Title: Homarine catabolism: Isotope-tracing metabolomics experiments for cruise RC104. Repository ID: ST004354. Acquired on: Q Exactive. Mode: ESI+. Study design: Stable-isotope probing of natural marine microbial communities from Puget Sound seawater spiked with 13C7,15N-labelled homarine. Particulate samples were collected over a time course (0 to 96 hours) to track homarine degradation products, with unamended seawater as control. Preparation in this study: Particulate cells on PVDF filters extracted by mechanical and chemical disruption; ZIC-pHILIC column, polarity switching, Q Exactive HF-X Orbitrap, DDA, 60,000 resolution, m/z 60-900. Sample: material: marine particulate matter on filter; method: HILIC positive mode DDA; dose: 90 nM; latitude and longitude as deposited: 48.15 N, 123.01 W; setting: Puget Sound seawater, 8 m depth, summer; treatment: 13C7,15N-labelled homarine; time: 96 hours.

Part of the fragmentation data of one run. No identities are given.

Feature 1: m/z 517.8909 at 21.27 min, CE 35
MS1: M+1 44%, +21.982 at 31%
#质荷比  相对强度
325.0573  100
337.0997  99
66.9992  98
295.7367  95
159.8031  90
124.9269  88
327.6651  84
83.0962  75

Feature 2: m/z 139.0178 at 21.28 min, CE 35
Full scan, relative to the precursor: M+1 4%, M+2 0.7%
#质荷比  相对强度
56.9656  100
134.0123  36
116.0021  29
97.9916  19

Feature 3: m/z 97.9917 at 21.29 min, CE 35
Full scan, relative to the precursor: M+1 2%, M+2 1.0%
#质荷比  相对强度
56.9656  100
74.9760  1

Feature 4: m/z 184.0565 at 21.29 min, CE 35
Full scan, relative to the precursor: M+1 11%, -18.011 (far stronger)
#质荷比  相对强度
137.9974  100
156.0077  97
161.0407  57
179.0237  48
155.0068  43
136.9964  35
161.0133  33
117.0510  33
136.0455  31
135.0616  29

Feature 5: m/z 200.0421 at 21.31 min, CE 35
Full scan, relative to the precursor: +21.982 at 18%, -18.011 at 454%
#质荷比  相对强度
177.0263  100
194.9868  59
159.0155  55
154.0103  51
135.9997  49
150.9764  35
132.9660  18
168.9872  16
152.9746  14
176.9808  14

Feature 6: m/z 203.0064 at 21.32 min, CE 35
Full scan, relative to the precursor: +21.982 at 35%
#质荷比  相对强度
179.9907  100
198.0014  66
174.9855  38
197.9917  37
100.0248  36
156.9744  32
161.0959  28
179.9813  27
128.9535  17
118.0351  17

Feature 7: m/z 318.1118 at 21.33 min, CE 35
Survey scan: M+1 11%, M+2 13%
#质荷比  相对强度
313.1063  100
295.0957  81
290.0904  79
248.0437  46
254.0330  30
270.0642  22
272.0797  17
288.0749  17
272.0438  16
318.1118  13

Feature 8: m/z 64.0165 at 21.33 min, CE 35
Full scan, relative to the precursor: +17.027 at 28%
#质荷比  相对强度
51.8748  100
59.3721  86
61.1465  77
56.1659  75
56.8646  73

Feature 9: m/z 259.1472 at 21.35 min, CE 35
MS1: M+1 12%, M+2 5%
#质荷比  相对强度
212.9760  100
212.9886  95
235.9919  79
236.0042  38
217.1585  35
209.9676  34
230.9434  29
220.9136  26
220.9024  25
230.9321  21

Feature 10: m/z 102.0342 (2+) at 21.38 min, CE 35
#质荷比  相对强度
97.0080  100
60.9584  94
79.0185  32
56.9656  28
88.0237  25
74.0607  22
120.0236  18
74.0970  12
67.5104  9
58.0658  8

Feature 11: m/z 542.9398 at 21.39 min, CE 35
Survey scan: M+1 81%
#质荷比  相对强度
291.9607  100
250.9790  72
226.9606  62
446.8856  51
316.7031  47
511.3246  44
165.9523  43
67.0219  42
424.0792  42
163.9485  40

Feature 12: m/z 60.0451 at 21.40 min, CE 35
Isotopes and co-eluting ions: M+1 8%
#质荷比  相对强度
60.0451  100
60.0815  1

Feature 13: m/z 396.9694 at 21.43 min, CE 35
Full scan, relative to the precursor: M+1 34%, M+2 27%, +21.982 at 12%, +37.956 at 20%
#质荷比  相对强度
219.1089  100
216.0053  91
234.0160  83
210.9997  83
370.8971  78
326.8863  75
192.9891  70
239.0215  46
378.9056  32
203.7625  31

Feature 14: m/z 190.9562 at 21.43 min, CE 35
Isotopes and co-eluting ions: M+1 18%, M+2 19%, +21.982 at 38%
#质荷比  相对强度
190.9563  100
87.2268  4
165.5298  4
54.3915  4
72.6884  4
173.0968  4
147.5189  4
90.6155  3
147.4457  3
53.7690  3

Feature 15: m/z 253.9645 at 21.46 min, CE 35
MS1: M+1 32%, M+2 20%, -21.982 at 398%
#质荷比  相对强度
230.9487  100
212.9381  95
248.9466  56
214.2394  48
253.9647  13
72.8984  4
246.3008  4
76.0265  4
72.8884  4
171.9527  4

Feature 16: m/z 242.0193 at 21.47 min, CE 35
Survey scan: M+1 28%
#质荷比  相对强度
195.9879  100
213.9984  97
218.9662  61
219.0036  46
237.0151  36
212.9982  23
194.9871  20
236.9474  20
213.9889  15
242.0192  9

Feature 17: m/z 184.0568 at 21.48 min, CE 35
#质荷比  相对强度
156.0077  100
137.9975  93
179.0238  48
161.0407  47
155.0067  41
117.0511  36
136.9964  34
135.0614  28
161.0134  27
136.0456  25

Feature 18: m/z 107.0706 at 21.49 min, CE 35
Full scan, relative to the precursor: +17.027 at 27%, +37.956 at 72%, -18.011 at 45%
#质荷比  相对强度
79.0548  100
61.9055  75
97.9875  64
66.9173  58
100.9516  56
91.0544  55
90.9677  53
73.9845  52

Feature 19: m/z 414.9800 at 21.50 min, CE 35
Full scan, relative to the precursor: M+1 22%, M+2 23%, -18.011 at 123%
#质荷比  相对强度
251.9806  100
119.0857  86
203.9669  34
344.8846  30
210.9645  26
200.2536  25
216.0052  25
117.0211  24
184.1591  24
171.8950  23

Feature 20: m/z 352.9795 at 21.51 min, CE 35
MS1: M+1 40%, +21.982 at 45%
#质荷比  相对强度
192.9894  100
210.9998  82
216.0056  66
234.0163  47
239.0215  36
326.8856  27
307.7546  19
274.9602  17
75.8831  17
95.1155  15

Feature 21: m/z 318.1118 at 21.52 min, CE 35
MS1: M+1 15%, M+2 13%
#质荷比  相对强度
313.1066  100
290.0905  77
295.0960  73
248.0438  40
254.0332  26
270.0645  23
272.0440  16
288.0752  16
272.0801  15
230.0333  14

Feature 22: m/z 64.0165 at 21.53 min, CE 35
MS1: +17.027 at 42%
#质荷比  相对强度
59.4206  100

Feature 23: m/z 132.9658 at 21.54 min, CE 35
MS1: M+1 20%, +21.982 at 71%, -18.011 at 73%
#质荷比  相对强度
72.0814  100
65.5647  47
97.4797  46
88.9283  45
100.1957  43
94.6313  42
61.7946  41
55.4219  41

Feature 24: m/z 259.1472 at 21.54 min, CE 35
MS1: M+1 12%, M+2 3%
#质荷比  相对强度
212.9765  100
235.9920  95
212.9886  83
236.0049  58
209.9680  31
220.1659  30
217.1588  30
248.9436  22
230.9434  20
212.9324  20

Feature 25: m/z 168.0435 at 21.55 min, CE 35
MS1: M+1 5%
#质荷比  相对强度
145.0277  100
102.0223  78
120.0327  63
122.0120  35
163.0382  30
140.0222  18
168.0435  9
163.0200  8
143.0486  4
101.0256  4

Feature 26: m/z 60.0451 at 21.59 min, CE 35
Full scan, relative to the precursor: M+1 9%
#质荷比  相对强度
60.0451  100
60.0816  1

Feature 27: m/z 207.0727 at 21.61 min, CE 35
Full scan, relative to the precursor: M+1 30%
#质荷比  相对强度
143.0301  100
198.9711  72
161.0409  41
118.0351  37
68.9305  27
75.0965  27
137.0151  26
100.0246  26

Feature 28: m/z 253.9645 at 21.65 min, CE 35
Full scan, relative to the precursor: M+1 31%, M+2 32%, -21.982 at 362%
#质荷比  相对强度
230.9488  100
212.9383  82
248.9468  56
253.9650  9
235.9973  4
62.8863  4
239.7658  4
100.8963  4
100.1386  3
62.9058  3

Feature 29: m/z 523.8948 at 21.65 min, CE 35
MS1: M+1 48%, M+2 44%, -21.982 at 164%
#质荷比  相对强度
272.9615  100
310.7810  30
435.1862  28
96.9316  24
125.0844  23
135.1483  22

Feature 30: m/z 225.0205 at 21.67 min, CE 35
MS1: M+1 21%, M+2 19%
#质荷比  相对强度
176.0255  100
158.0149  71
153.0095  63
134.9989  63
96.0812  14
199.0414  10
181.0311  10
208.1808  8
179.0058  7
202.0212  5

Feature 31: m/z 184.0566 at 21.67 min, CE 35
#质荷比  相对强度
156.0078  100
137.9975  94
161.0407  51
179.0238  49
155.0069  40
161.0133  38
117.0511  32
136.9964  31
135.0616  28
118.0351  25

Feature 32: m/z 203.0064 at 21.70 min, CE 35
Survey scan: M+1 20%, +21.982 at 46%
#质荷比  相对强度
179.9906  100
198.0013  75
197.9915  47
174.9853  38
100.0247  31
156.9746  29
161.0960  26
179.9810  26
128.9536  21
118.0350  15

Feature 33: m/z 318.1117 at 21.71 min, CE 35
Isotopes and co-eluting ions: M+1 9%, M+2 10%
#质荷比  相对强度
313.1064  100
290.0903  67
295.0958  65
248.0436  39
254.0329  23
270.0644  16
288.0746  15
272.0796  14
272.0437  13
230.0328  12

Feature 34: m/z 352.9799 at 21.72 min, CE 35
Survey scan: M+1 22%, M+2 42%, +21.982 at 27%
#质荷比  相对强度
214.8559  100
192.9892  78
210.9999  58
216.0048  56
234.0157  44
239.0210  27
326.8846  15
127.1112  12
146.8569  12
72.8788  12

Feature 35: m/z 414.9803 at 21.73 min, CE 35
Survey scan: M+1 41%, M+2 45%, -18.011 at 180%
#质荷比  相对强度
119.0856  100
251.9807  83
344.8842  37
274.9611  24
67.0023  21
285.8500  21
127.0141  20
64.0762  20
72.9718  19
162.1398  19

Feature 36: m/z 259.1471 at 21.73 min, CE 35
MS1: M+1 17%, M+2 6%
#质荷比  相对强度
214.0449  100
235.9920  73
212.9761  57
212.9886  55
236.0046  24
209.9674  21
230.9632  17
230.9328  14
248.9435  13
212.9611  13

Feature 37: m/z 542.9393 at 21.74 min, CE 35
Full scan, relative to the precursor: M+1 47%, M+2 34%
#质荷比  相对强度
291.9603  100
250.9803  95
120.0534  61
64.0256  60
533.0664  57
510.5903  53
173.1136  48
73.0753  46

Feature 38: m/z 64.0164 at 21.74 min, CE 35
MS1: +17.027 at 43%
#质荷比  相对强度
64.0188  100
53.7271  85
57.6753  82
60.4935  76

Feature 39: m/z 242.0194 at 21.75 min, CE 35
#质荷比  相对强度
195.9877  100
213.9985  99
218.9659  54
219.0036  47
237.0150  43
213.9889  25
236.9472  19
212.9982  17
194.9869  17
236.9678  15

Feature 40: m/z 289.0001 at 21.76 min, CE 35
#质荷比  相对强度
220.2494  100
220.2371  86
190.9519  50
221.8372  48
141.8954  45
287.1001  45
63.9374  44
271.0626  44
69.9761  42
138.1447  40

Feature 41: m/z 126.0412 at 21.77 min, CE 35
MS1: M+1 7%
#质荷比  相对强度
102.0223  100
101.0254  83
121.0151  83
103.0257  77
120.0327  73
121.0358  62
119.0357  56
85.0515  41
100.0247  16
121.0285  13

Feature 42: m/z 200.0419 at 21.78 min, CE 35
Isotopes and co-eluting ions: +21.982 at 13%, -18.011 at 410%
#质荷比  相对强度
177.0263  100
194.9868  68
154.0103  53
159.0156  43
135.9997  42
150.9765  31
176.9800  24
153.0096  18
177.0184  14
132.9660  12

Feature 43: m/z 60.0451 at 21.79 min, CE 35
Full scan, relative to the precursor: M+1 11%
#质荷比  相对强度
60.0452  100
60.0815  1

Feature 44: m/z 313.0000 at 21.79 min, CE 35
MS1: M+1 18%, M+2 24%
#质荷比  相对强度
91.0547  100
176.0253  66
158.0148  56
289.9404  34
134.9990  31
220.9106  30
286.9055  29
153.0095  25
199.0419  24
181.0311  22

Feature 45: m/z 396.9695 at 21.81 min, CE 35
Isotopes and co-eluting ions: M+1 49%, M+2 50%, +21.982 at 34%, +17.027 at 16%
#质荷比  相对强度
211.0002  100
192.9897  89
234.0160  79
216.0055  75
370.8979  66
239.0213  51
304.9078  39
380.1123  38
249.2679  37
191.1781  33

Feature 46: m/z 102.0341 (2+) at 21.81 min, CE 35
#质荷比  相对强度
97.0080  100
60.9584  83
79.0185  36
88.0236  25
120.0238  24
74.0607  23
56.9656  21
67.5106  11
74.0971  10
78.9977  9

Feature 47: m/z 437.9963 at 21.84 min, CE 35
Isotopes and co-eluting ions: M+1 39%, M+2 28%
#质荷比  相对强度
274.9601  100
217.1841  80
217.1714  34
301.9965  22
187.9850  19
253.8681  18
255.1102  17
234.8427  17
431.1658  17
313.7727  17

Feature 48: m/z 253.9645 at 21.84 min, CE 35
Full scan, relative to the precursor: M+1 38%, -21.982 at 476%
#质荷比  相对强度
230.9489  100
212.9382  96
248.9468  50
214.2673  38
253.9652  11
72.9660  4
104.1000  4
97.9396  3
180.8513  3

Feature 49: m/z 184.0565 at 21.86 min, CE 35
#质荷比  相对强度
137.9975  100
156.0078  97
161.0408  56
179.0239  52
155.0068  48
117.0512  38
161.0133  33
136.9964  32
135.0614  31
136.0456  25

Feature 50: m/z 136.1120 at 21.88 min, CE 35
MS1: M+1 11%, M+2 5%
#质荷比  相对强度
136.1121  100
121.0889  3

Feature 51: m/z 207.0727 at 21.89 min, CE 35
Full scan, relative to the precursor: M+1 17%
#质荷比  相对强度
143.0302  100
198.9706  67
161.0410  45
100.0248  41
103.9168  31
118.0352  29
91.8601  26
127.0021  25
146.8981  24
107.8946  24

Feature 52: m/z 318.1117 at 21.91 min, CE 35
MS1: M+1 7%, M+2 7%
#质荷比  相对强度
313.1063  100
290.0903  75
295.0957  75
248.0435  47
254.0329  24
270.0641  18
272.0797  16
288.0746  16
215.0800  15
272.0434  14

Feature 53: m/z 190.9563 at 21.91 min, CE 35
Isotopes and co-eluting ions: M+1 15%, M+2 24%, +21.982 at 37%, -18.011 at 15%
#质荷比  相对强度
190.9563  100
117.0741  5
67.0489  4
87.0512  4
72.9198  4
72.8975  4
72.9153  4
87.1131  4
71.9967  4

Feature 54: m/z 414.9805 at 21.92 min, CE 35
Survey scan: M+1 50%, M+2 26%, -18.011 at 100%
#质荷比  相对强度
251.9809  100
119.0858  75
344.8848  50
342.7691  27
67.1012  27
233.9693  26
322.0170  23
353.0846  21
156.9655  21
276.7716  21

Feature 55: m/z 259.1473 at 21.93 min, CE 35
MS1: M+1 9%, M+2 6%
#质荷比  相对强度
214.2451  100
212.9764  70
235.9922  60
212.9887  43
236.0048  40
209.9679  21
230.9436  13
212.9638  13
253.9798  12
230.9634  10

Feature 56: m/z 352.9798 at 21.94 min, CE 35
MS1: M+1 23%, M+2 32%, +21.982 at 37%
#质荷比  相对强度
192.9898  100
211.0003  90
234.0156  59
216.0053  53
326.8862  26
144.8773  14
185.8223  14
72.0649  14

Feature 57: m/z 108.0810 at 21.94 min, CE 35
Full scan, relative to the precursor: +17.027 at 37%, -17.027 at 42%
#质荷比  相对强度
108.0811  100
81.0453  4
98.9159  2

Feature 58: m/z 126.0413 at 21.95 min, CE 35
#质荷比  相对强度
102.0223  100
101.0254  92
121.0150  83
120.0326  78
103.0256  76
119.0358  64
121.0360  50
85.0515  27
120.0146  17
103.0196  17

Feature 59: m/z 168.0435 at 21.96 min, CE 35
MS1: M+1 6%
#质荷比  相对强度
145.0277  100
102.0223  74
120.0327  67
163.0382  36
122.0119  30
140.0223  13
168.0434  9
163.0200  8
84.0118  6
143.0487  4

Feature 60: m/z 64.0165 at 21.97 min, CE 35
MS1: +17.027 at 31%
#质荷比  相对强度
57.3656  100
51.8451  83
52.6714  81
